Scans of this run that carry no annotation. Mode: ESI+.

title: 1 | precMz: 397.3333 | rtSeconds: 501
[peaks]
397.3290;100
364.3497;17
155.1424;17
142.1240;15
243.1713;15
329.2406;13
330.2509;13
393.0553;4

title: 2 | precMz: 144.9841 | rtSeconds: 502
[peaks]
144.9830;100
121.9668;60
131.9609;24
103.9556;13
123.9627;11
133.9569;4
122.9674;4
131.9864;2
132.9650;2
82.0251;2
103.9818;2
105.9548;2
123.9972;2
142.8505;2

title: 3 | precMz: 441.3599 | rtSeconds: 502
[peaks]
441.3586;100
211.1802;26
439.3344;26
303.8863;26
203.1803;24
372.1617;22
329.8242;22
329.2466;21
205.2121;19
399.2461;18
330.2397;17
329.6942;16
397.9478;14
439.4108;14

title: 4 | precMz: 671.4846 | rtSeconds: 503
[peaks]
397.2249;100
669.4732;97
669.4170;66
653.4664;64
406.3363;53
483.3682;53
415.2438;50
588.3715;47
227.1252;47
290.6830;45
634.4723;42
651.9271;41
655.3997;40
261.1302;39

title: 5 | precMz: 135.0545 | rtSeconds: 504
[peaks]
135.0512;100
133.0929;26

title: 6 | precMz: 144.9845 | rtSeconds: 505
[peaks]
144.9829;100
121.9669;62
131.9608;27
103.9555;20
133.9600;8
123.9637;7
122.9683;3
105.9674;2
130.9608;2
141.0970;2
131.8978;2
104.9600;2
87.8896;2
94.0666;2

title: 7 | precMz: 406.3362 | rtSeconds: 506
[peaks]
360.3205;100
361.3192;36
304.3192;18
90.9774;18
404.2316;16
149.0530;16
310.6762;16
339.1852;15
228.1984;15
264.2302;14
379.7646;14
97.0974;13
349.2015;13
333.0820;13

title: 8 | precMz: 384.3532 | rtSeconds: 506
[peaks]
338.3403;100
339.3434;21
303.3002;20
139.1125;16
167.1386;16
357.1091;15
339.3775;14
107.0806;14
109.1005;13
321.3094;12
121.1038;12
345.2477;12
340.3610;11
111.1184;11

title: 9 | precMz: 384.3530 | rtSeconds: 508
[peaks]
338.3410;100
339.3478;55
97.1002;27
135.1194;18
210.1842;17
114.0832;16
151.1403;15
111.1122;15
149.1279;15
241.2309;14
177.1618;14
156.1423;13
282.3051;12
247.2413;12

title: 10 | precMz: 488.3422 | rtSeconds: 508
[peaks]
298.1862;100
250.1799;76
485.3810;62
420.8836;55
115.1136;47
453.3801;46
456.3108;42
486.3511;42
226.9866;41
486.4213;22
483.0894;18

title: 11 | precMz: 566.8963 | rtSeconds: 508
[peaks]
226.9456;100
565.3722;69
397.9474;54
545.3222;53
431.9225;46
482.3160;43
158.9503;42
226.9926;41
214.1583;39
563.7111;39
487.2901;37
272.2981;36
532.8697;36
158.9679;35

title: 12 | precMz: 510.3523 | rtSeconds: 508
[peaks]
510.3463;100
508.3695;51
507.3694;40
397.2439;39
219.1312;28
214.1525;27
90.9737;23
249.2309;23
483.3604;22
243.1776;21
173.1879;20
330.2430;20
87.9511;20
485.3430;20

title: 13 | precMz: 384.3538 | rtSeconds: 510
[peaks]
338.3403;100
339.3461;39
95.0878;25
250.1801;16
111.0766;13
340.3340;12
125.1371;12
129.1105;11
245.0669;11
258.1278;11
384.3502;11
198.1916;11
282.2786;11
220.2190;11

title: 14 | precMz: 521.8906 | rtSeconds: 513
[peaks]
359.9181;100
488.8371;89
361.3380;86
388.8518;76
488.3219;76
488.3702;73
101.0961;71
226.9685;70
519.1595;70
383.2917;67
513.8762;67
252.8746;65
447.2861;65
85.0493;62

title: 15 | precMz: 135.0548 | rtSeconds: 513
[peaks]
135.0523;100
117.9600;14
115.9685;12
105.9497;11
75.9584;9

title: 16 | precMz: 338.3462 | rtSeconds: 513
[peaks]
321.3221;100
181.1626;85
261.2486;84
240.2402;82
135.1260;80
321.2984;80
83.0855;78
280.2770;76
282.2814;76
139.1149;73
184.1701;73
93.0701;71
254.2442;69
153.1228;64

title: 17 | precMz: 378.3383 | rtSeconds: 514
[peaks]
331.3712;100
226.9565;91
294.2226;84
376.1691;78
333.3107;60
264.9386;59
243.9346;52
109.0964;43

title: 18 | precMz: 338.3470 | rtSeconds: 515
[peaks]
100.0757;100
303.3036;76
123.1213;62
135.1159;60
226.2114;53
93.0702;52
146.0050;52
153.1336;52
193.2115;49
109.1017;48
170.1525;48
84.0911;46
114.0918;45
336.3459;45

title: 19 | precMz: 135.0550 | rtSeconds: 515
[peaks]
135.0524;100
119.0621;46

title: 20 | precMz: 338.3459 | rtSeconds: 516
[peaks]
95.0858;100
97.1005;92
321.3172;88
135.1173;71
111.1173;62
179.1795;62
320.3228;57
254.2762;56
151.1533;54
125.0907;52
296.3313;52
177.1595;51
322.2298;51
294.3219;50

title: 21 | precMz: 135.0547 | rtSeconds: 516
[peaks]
135.0539;100
108.0749;30
120.0645;27
110.0686;5

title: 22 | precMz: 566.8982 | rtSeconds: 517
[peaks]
226.9518;100
158.9653;50
532.3712;42
362.9274;39
565.3068;33
158.1066;31
498.8855;30
277.0109;29
231.0977;28
226.9759;28
364.9308;27
532.0713;27
147.1124;26
227.9589;26

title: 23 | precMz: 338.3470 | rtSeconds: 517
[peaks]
338.3442;100
321.3109;59
97.1025;31
128.1092;22
336.3230;21
163.1421;20
109.1028;19
167.1466;19
114.1046;18
135.1124;18
101.0762;17
120.0755;16
154.1657;16
151.0948;16

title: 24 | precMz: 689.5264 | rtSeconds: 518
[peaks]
689.5178;100
226.9512;9
653.5173;7
669.4358;6
676.1856;5
158.9680;5
669.7732;5
214.1527;5
402.9340;5
90.9795;5
613.4706;5
420.8810;4
665.9548;4
405.2205;4

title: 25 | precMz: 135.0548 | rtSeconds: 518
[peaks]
135.0553;100
98.5432;54

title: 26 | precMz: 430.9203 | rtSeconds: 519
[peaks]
226.9535;100
158.9600;51
362.9220;34
428.2278;23
90.9931;20
429.2984;20
227.9466;18
226.8581;17
412.3694;17
90.9766;16
373.2943;15
294.9490;14
159.9700;14
388.3742;13

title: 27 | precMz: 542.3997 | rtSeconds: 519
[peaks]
115.1130;100
243.1747;86
539.3625;86
185.1352;81
200.9574;79
510.3624;79
227.0887;76
272.1934;76
381.3365;75
173.1539;69
305.1565;69
406.9558;69
135.0639;67
101.0938;65

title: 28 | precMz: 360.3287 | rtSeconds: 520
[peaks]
226.9514;100
158.9657;84
360.3245;83
90.9754;63
358.3021;26
350.3477;24
160.0279;14

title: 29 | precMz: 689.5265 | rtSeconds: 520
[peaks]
686.4890;100
687.4843;72
684.6094;65
252.1592;60
686.4312;60
687.2291;60
527.3253;57
659.4972;57
676.7026;57
269.0625;52
667.3563;52
433.2131;51
669.1179;51
687.4269;51

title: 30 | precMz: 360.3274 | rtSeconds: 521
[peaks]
226.9505;100
158.9622;62
360.3259;55
90.9778;49
233.1217;33
358.3659;24
197.2041;23
247.8297;21
249.1588;16
356.2045;16
315.1971;14
229.2574;14
233.2036;6

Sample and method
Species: Homo sapiens
MS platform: maXis
Material: swab of mobile phone surface
Extract: ethanol-water (1:1)
Method: C18 reverse phase, ESI positive, maXis
Study: Trace detection of skin molecules on objects Volunteers 12-39 MS/MS Data
